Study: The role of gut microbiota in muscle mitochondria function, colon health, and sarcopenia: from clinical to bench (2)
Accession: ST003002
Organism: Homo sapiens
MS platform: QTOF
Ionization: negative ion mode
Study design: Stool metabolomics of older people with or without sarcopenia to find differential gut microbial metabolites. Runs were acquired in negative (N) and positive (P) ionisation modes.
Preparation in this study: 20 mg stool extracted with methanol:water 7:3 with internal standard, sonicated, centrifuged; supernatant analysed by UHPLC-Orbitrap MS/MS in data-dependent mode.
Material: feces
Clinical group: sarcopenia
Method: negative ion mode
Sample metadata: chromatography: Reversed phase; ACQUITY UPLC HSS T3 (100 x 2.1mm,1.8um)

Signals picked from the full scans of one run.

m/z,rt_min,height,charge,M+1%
86.929,12.13,6.7e2,-,-
467.241,12.13,4.8e2,-,-
423.258,12.13,5.5e2,-,-
254.997,12.13,5.2e2,-,-
439.236,12.14,9.4e2,-,-
346.010,12.14,8.4e2,-,-
157.035,12.15,1.1e3,-,-
599.005,12.15,9.1e2,-,-
756.993,12.15,6.5e2,-,-
334.975,12.15,6.1e2,-,-
538.994,12.15,5.1e2,-,-
597.224,12.15,5.1e2,-,-
536.972,12.16,1.3e3,-,-
674.990,12.16,1.0e3,1,43
694.959,12.16,8.8e2,-,-
379.962,12.16,7.4e2,-,-
361.988,12.16,7.2e2,-,-
412.986,12.16,4.0e2,-,-
696.984,12.16,3.7e2,-,-
472.968,12.16,2.9e2,-,-
382.978,12.16,2.8e2,-,-
772.970,12.17,1.2e3,-,-
708.940,12.17,1.1e3,-,-
848.957,12.17,9.8e2,-,-
632.955,12.17,9.4e2,-,-
790.944,12.17,7.7e2,-,-
710.937,12.17,6.9e2,-,-
350.947,12.17,4.7e2,-,-
428.963,12.17,4.3e2,-,-
396.957,12.17,4.1e2,-,-
930.958,12.17,3.9e2,-,-
652.922,12.17,3.9e2,-,-
792.940,12.17,3.7e2,-,-
174.993,12.18,8.4e2,-,-
377.966,12.18,8.2e2,-,-
238.969,12.18,7.0e2,-,-
568.925,12.18,6.1e2,-,-
554.946,12.18,5.6e2,-,-
634.950,12.18,4.2e2,-,-
570.921,12.18,4.0e2,-,-
588.893,12.18,3.5e2,-,-
177.957,12.18,3.4e2,-,-
202.987,12.18,3.3e2,-,-
492.960,12.18,3.0e2,-,-
368.923,12.18,8.7e2,-,-
414.929,12.18,7.9e2,-,-
370.919,12.18,6.0e2,-,-
650.928,12.18,4.7e2,-,-
386.892,12.18,4.5e2,-,-
212.927,12.19,9.9e2,-,-
175.962,12.19,7.5e2,-,-
131.973,12.19,7.1e2,-,-
129.023,12.19,4.9e2,-,-
388.887,12.19,4.5e2,-,-
190.984,12.19,3.6e2,-,-
474.967,12.20,7.5e2,-,-
316.978,12.20,4.3e2,-,-
240.968,12.20,4.0e2,-,-
237.950,12.21,1.0e3,-,-
381.958,12.21,4.6e2,-,-
239.945,12.21,4.0e2,-,-
221.024,12.21,3.0e2,-,-
210.931,12.22,1.2e3,-,-
413.912,12.22,5.3e2,-,-
231.978,12.22,4.5e2,-,-
270.974,12.23,1.0e3,-,-
346.011,12.23,4.4e2,-,-
509.286,12.23,4.1e2,-,-
263.035,12.23,3.1e2,-,-
494.295,12.23,3.0e2,-,-
352.917,12.24,1.1e3,-,-
204.000,12.24,7.6e2,-,-
190.979,12.24,3.9e2,-,-
176.986,12.25,7.3e2,-,-
212.902,12.25,5.7e2,-,-
372.885,12.25,3.9e2,-,-
409.235,12.25,3.9e2,-,-
434.919,12.25,3.3e2,-,-
107.929,12.25,3.0e2,-,-
151.918,12.25,2.9e2,-,-
61.989,12.26,1.0e3,-,-
370.890,12.27,4.4e2,-,-
483.272,12.27,4.1e2,-,-
101.002,12.27,4.1e2,-,-
114.949,12.27,2.9e2,-,-
103.977,12.27,5.8e2,-,-
186.886,12.27,5.0e2,-,-
127.874,12.28,5.7e2,-,-
213.906,12.28,5.6e2,-,-
188.883,12.28,5.5e2,-,-
129.870,12.28,5.2e2,-,-
197.962,12.28,3.0e2,-,-
215.901,12.29,4.1e2,-,-
254.949,12.30,1.0e3,-,-
178.951,12.30,4.8e2,-,-
232.873,12.30,3.1e2,-,-
240.924,12.31,9.8e2,-,-
201.957,12.31,7.5e2,-,-
276.930,12.31,6.9e2,-,-
214.896,12.31,6.2e2,-,-
150.938,12.31,4.5e2,-,-
242.919,12.31,3.9e2,-,-
206.975,12.32,4.6e2,-,-
189.861,12.32,9.5e2,-,-
148.968,12.32,5.2e2,-,-
191.858,12.33,1.2e3,-,-
145.865,12.33,9.8e2,-,-
216.880,12.33,9.3e2,-,-
218.875,12.33,5.6e2,-,-
170.833,12.33,5.4e2,-,-
179.910,12.33,4.5e2,-,-
168.834,12.33,4.1e2,-,-
194.956,12.34,9.8e2,-,-
177.913,12.34,8.4e2,-,-
141.937,12.34,6.0e2,-,-
147.861,12.34,4.2e2,-,-
168.913,12.36,9.4e2,-,-
170.910,12.36,7.3e2,-,-
92.929,12.36,5.8e2,-,-
94.981,12.36,4.5e2,-,-
190.852,12.37,9.4e2,-,-
955.968,12.37,7.7e2,-,-
146.866,12.37,5.7e2,-,-
196.811,12.37,5.3e2,-,-
232.874,12.37,3.7e2,-,-
171.889,12.37,8.1e2,-,-
172.882,12.37,6.8e2,-,-
198.808,12.37,6.3e2,-,-
173.886,12.37,5.7e2,-,-
166.835,12.38,8.4e2,-,-
97.932,12.38,7.6e2,-,-
158.847,12.38,7.4e2,-,-
216.854,12.38,6.6e2,-,-
217.868,12.38,4.7e2,-,-
208.825,12.38,4.0e2,-,-
277.770,12.38,3.1e2,-,-
157.863,12.39,5.0e2,-,-
294.853,12.39,2.9e2,-,-
241.793,12.40,7.0e2,-,-
200.905,12.40,3.7e2,-,-
280.866,12.40,2.8e2,-,-
198.907,12.41,1.0e3,-,-
115.921,12.41,4.3e2,-,-
253.845,12.41,3.7e2,-,-
83.932,12.41,3.5e2,-,-
245.895,12.42,9.8e2,-,-
201.905,12.42,3.7e2,-,-
243.791,12.43,4.6e2,-,-
202.941,12.43,3.1e2,-,-
259.816,12.45,9.0e2,-,-
141.017,12.45,4.7e2,-,-
179.910,12.46,4.7e2,-,-
148.967,12.46,4.4e2,-,-
363.941,12.46,3.6e2,-,-
119.947,12.47,5.3e2,-,-
141.937,12.47,4.2e2,-,-
201.834,12.47,3.7e2,-,-
201.025,12.47,3.5e2,-,-
59.015,12.47,3.3e2,-,-
203.833,12.47,3.2e2,-,-
161.843,12.51,2.9e2,-,-
170.911,12.52,2.9e2,-,-
983.989,12.53,3.6e2,-,-
146.966,12.54,1.1e3,-,-
113.989,12.54,3.5e2,-,-
520.908,12.54,2.4e2,-,-
179.841,12.57,9.2e2,-,-
149.918,12.57,3.7e2,-,-
181.838,12.57,3.2e2,-,-
249.977,12.57,3.0e2,-,-
92.929,12.57,3.0e2,-,-
223.848,12.58,8.4e2,-,-
125.874,12.59,9.1e2,-,-
201.889,12.59,3.7e2,-,-
177.845,12.60,8.3e2,-,-
184.885,12.60,3.9e2,-,-
127.871,12.62,6.2e2,-,-
113.989,12.62,3.9e2,-,-
981.015,12.62,2.8e2,-,-
297.732,12.63,3.0e2,-,-
82.954,12.65,6.1e2,-,-
181.938,12.65,3.3e2,-,-
472.772,12.67,2.9e2,-,-
196.885,12.68,5.7e2,-,-
196.924,12.68,4.0e2,-,-
218.886,12.71,4.4e2,-,-
115.921,12.71,4.1e2,-,-
135.915,12.71,3.2e2,-,-
259.839,12.72,4.7e2,-,-
183.877,12.72,3.9e2,-,-
272.828,12.72,3.5e2,-,-
352.823,12.72,1.0e3,-,-
368.790,12.72,6.0e2,-,-
314.874,12.72,5.6e2,-,-
249.840,12.72,3.8e2,-,-
271.836,12.72,3.2e2,-,-
226.824,12.72,2.7e2,-,-
450.789,12.73,4.4e2,-,-
212.901,12.73,4.1e2,-,-
218.905,12.73,3.8e2,-,-
